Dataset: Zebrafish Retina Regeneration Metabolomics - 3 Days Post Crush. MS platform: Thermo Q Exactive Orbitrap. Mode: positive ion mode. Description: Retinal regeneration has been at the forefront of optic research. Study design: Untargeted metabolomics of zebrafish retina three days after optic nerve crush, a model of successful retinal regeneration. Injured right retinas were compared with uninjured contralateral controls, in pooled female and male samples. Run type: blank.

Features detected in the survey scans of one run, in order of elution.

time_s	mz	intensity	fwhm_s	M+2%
439	296.882	5.1e4	59	-
439	114.957	3.9e4	35	-
439	360.362	3.3e4	192	-
439	97.040	3.0e4	19	-
439	115.088	2.8e4	13	-
440	213.941	3.7e4	35	-
440	139.988	3.6e4	35	-
440	263.918	2.7e4	7	-
440	240.902	2.5e4	16	-
441	224.886	2.7e4	18	-
441	163.965	2.4e4	9	-
442	217.103	3.3e4	5	-
442	226.012	3.2e4	16	-
443	342.847	3.7e4	51	-
443	253.008	3.0e4	10	-
443	115.964	2.7e4	10	-
443	309.203	2.6e4	9	-
443	347.884	2.5e4	7	-
443	213.148	2.2e4	5	-
445	222.891	4.7e4	43	-
445	212.100	3.1e4	62	-
445	306.894	2.8e4	17	-
445	187.096	2.8e4	29	-
446	114.094	5.4e4	15	-
447	172.097	3.2e4	87	-
447	186.074	2.7e4	13	-
447	138.058	2.6e4	6	-
448	310.113	2.8e4	12	-
448	108.056	2.7e4	14	-
448	323.080	2.4e4	7	-
449	170.958	2.4e4	8	-
451	420.319	3.4e4	73	-
451	141.127	3.1e4	5	-
451	115.088	2.8e4	15	-
451	154.942	2.6e4	20	-
452	313.889	4.7e4	58	-
452	312.854	4.0e4	40	-
452	260.883	3.4e4	49	-
452	464.017	3.2e4	32	-
453	217.112	3.3e4	22	-
